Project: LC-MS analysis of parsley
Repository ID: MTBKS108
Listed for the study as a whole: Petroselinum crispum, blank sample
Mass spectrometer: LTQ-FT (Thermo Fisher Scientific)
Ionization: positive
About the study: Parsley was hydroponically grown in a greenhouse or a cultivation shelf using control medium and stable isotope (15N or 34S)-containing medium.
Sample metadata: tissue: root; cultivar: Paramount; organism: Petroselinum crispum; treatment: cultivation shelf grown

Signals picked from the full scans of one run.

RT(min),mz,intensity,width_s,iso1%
90.56,474.3775,2.9e4,20,-
90.56,677.0239,2.5e4,115,-
90.56,839.1580,2.4e4,35,-
90.56,610.5643,2.3e4,115,-
90.56,652.1587,2.1e4,67,-
90.65,561.1961,2.4e4,215,-
90.65,518.8359,2.0e4,30,-
90.65,479.8498,1.7e4,37,-
90.83,474.2568,4.0e4,42,-
90.83,612.6483,2.1e4,78,-
90.83,550.2595,2.0e4,47,-
91.00,282.2791,8.7e4,38,-
91.00,454.2947,3.9e4,31,-
91.00,748.6417,2.0e4,84,-
91.10,284.2005,4.5e4,64,-
91.10,843.1004,2.7e4,54,-
91.18,1120.6153,2.5e4,62,-
91.18,277.2161,2.1e4,20,-
91.18,481.1319,1.6e4,26,-
91.27,824.4138,1.6e5,26,48
91.27,295.2264,2.5e4,31,-
91.36,286.2163,2.6e4,21,-
91.36,271.1876,1.7e4,74,-
91.53,619.4087,8.9e4,21,50
91.53,588.2433,3.2e4,21,-
91.72,343.2663,1.8e4,149,-
91.80,761.4369,4.0e4,61,57
91.88,282.2788,7.8e4,29,19
91.88,635.4458,5.4e4,24,46
91.88,300.2894,2.6e4,24,-
91.88,503.3566,2.4e4,37,-
91.88,847.0672,1.5e4,35,-
91.88,663.4493,1.4e4,36,-
91.97,518.4640,1.6e4,35,-
91.97,249.2061,1.1e4,30,-
92.04,441.2636,2.7e4,26,-
92.04,653.5328,2.2e4,239,59
92.04,481.1341,1.8e4,40,-
92.04,225.1637,1.3e4,30,-
92.12,768.4065,2.5e4,30,-
92.18,677.0192,2.2e4,65,-
92.18,1127.6567,2.1e4,26,-
92.18,1122.3488,1.9e4,34,-
92.24,330.2424,3.1e4,21,-
92.24,562.9519,2.9e4,87,-
92.24,610.5729,1.4e4,39,-
92.24,504.3232,1.3e4,71,-
92.31,325.2568,1.1e4,117,-
92.39,505.2214,5.3e4,18,-
92.39,522.2510,4.8e4,18,-
92.39,449.2667,3.1e4,182,-
92.46,332.2215,4.8e4,29,-
92.46,543.1790,4.6e4,24,-
92.46,685.1971,1.9e4,33,-
92.46,359.2606,1.1e4,55,-
92.54,666.6031,3.0e4,58,-
92.54,518.0911,2.0e4,36,-
92.54,610.1927,1.1e4,30,-
92.63,674.5152,8.7e4,21,48
92.63,362.2324,6.4e4,21,-
92.63,750.2065,2.4e4,97,-
92.63,518.8365,1.6e4,60,-
92.72,474.3782,8.3e4,35,32
92.72,1124.1093,2.5e4,60,-
92.72,243.1741,2.1e4,48,-
92.72,641.5706,1.6e4,39,-
92.72,716.5000,1.5e4,26,-
92.80,386.2323,6.1e4,24,-
92.80,614.3315,4.9e4,44,-
92.80,345.2057,3.6e4,20,-
92.80,962.2499,3.3e4,78,-
92.80,303.1950,3.3e4,24,-
92.88,964.8252,3.3e4,108,-
92.88,761.4360,1.8e4,35,-
92.96,518.4640,1.9e4,78,-
92.96,316.2305,1.7e4,29,-
92.96,496.3367,1.7e4,19,-
93.04,619.4089,9.9e4,29,41
93.04,747.0911,2.4e4,103,-
93.04,686.2039,1.9e4,128,-
93.04,306.2061,1.9e4,23,-
93.04,376.1934,1.3e4,19,-
93.12,617.4309,9.0e4,19,-
93.12,675.7499,2.6e4,119,-
93.12,748.6410,2.0e4,23,-
93.12,690.4370,2.0e4,42,-
93.28,378.1725,1.9e4,43,-
93.28,522.2890,1.1e4,73,-
93.35,824.4130,8.5e4,38,50
93.42,810.5683,2.3e4,30,-
93.50,413.1566,1.2e5,24,-
93.50,803.3216,5.1e4,24,-
93.50,408.2011,4.2e4,24,-
93.55,193.0857,1.7e5,24,10
93.55,429.1305,1.6e5,24,22
93.55,316.2269,2.5e4,24,-
93.55,262.1038,2.1e4,20,-
93.67,843.0948,2.8e4,166,-
93.75,827.3841,1.7e5,25,54
93.75,457.2929,5.8e4,20,-
93.75,382.2584,5.0e4,25,-
93.75,387.2140,4.4e4,25,-
93.75,245.1900,3.5e4,20,-
93.85,403.1882,5.5e4,25,-
93.85,365.2316,2.9e4,21,-
93.85,652.1593,1.5e4,48,-
93.93,619.4101,9.5e4,32,36
93.93,391.2646,4.6e4,28,-
93.93,661.3315,3.4e4,39,65
93.93,431.2560,2.5e4,31,-
93.93,1124.0975,2.2e4,30,-
93.93,466.3283,1.8e4,33,-
93.93,748.6404,1.8e4,22,-
93.93,663.4424,1.2e4,40,-
94.02,346.2374,4.2e4,25,-
94.10,516.9726,2.7e4,187,-
94.10,407.1116,2.4e4,19,-
94.10,747.0854,2.2e4,47,-
94.10,1105.7360,1.7e4,39,-
94.10,921.4629,1.4e4,34,-
94.20,722.5038,2.1e4,33,-
94.20,1127.6407,2.1e4,121,-
94.20,221.0809,1.8e4,32,-
94.27,808.4069,2.1e4,39,-
94.33,685.2036,2.2e4,77,-
94.40,501.3765,3.8e4,22,-
94.40,373.2022,1.8e4,26,-
94.40,519.5896,1.6e4,37,-
94.49,518.4621,1.7e4,23,-
94.49,368.5845,1.7e4,73,-
94.49,282.2788,1.3e4,67,-
94.57,481.1333,1.6e4,35,-
94.57,654.5368,1.4e4,70,-
94.64,437.1229,3.9e4,23,-
94.64,716.5047,2.4e4,42,-
94.72,477.1540,6.7e4,21,-
94.72,699.4099,2.1e4,35,-
94.72,641.5574,1.4e4,35,-
94.78,611.1835,1.5e4,21,-
94.84,537.3326,4.8e4,21,-
94.84,473.2535,2.7e4,26,-
94.84,667.5905,2.6e4,29,-
94.91,527.3513,9.3e4,17,-
94.91,467.3303,9.1e4,21,30
94.91,628.3992,8.6e4,29,-
94.91,284.2007,5.4e4,28,-
94.91,614.3247,4.8e4,28,-
94.91,959.6756,2.6e4,100,-
94.91,667.6107,2.2e4,108,-
94.91,561.1941,2.2e4,17,-
95.00,485.3381,3.3e4,26,-
95.00,655.3825,2.8e4,33,-
95.00,748.6406,2.6e4,44,-
95.00,563.8341,2.3e4,73,-
95.00,634.4482,2.2e4,21,-
95.00,266.1893,2.0e4,29,-
95.07,517.7171,3.9e4,91,-
95.07,1127.6396,2.8e4,56,-
95.07,518.8360,1.7e4,60,-
95.13,431.2554,9.9e4,25,32
95.13,447.2298,7.5e4,20,-
95.13,409.2739,4.3e4,25,-
95.13,505.3158,3.5e4,16,-
95.13,1120.6109,3.1e4,50,-
95.13,677.0219,2.7e4,189,-
95.13,734.4447,1.7e4,96,-
95.13,644.5901,1.2e4,28,-
95.19,454.2942,1.3e5,24,26
95.19,373.2528,5.9e4,20,-
95.19,809.4216,1.5e4,50,-
95.26,318.2052,2.7e4,57,-
95.33,453.2632,5.5e4,30,-
95.33,962.2417,3.5e4,31,-
95.33,652.1572,1.7e4,60,-
95.40,355.1536,5.1e4,24,-
95.40,561.1952,2.4e4,36,-
95.40,561.3966,2.3e4,36,-
95.40,287.0913,2.2e4,28,-
95.40,663.4570,1.6e4,65,-
95.40,717.5077,1.1e4,73,-
95.50,507.1643,7.1e4,24,-
95.50,393.2042,4.8e4,20,-
95.50,359.2209,4.3e4,28,-
95.50,353.2105,3.0e4,28,-
95.58,632.3935,3.7e4,24,-
95.58,364.1936,3.1e4,20,-
95.66,285.1847,1.4e5,28,22
95.66,1124.1035,2.7e4,28,-
95.66,560.3248,2.3e4,40,-
95.66,846.0749,1.7e4,56,-
95.73,205.1949,5.8e4,36,-
95.73,518.4642,2.6e4,112,-
95.73,747.4638,2.6e4,29,-
95.73,820.5999,1.1e4,33,-
95.80,967.4256,2.5e4,48,-
95.80,584.3249,1.8e4,24,-
95.94,537.3320,6.3e4,27,-
95.94,684.2063,3.3e4,69,-
95.94,951.8537,2.1e4,30,-
95.94,734.4461,1.9e4,41,-
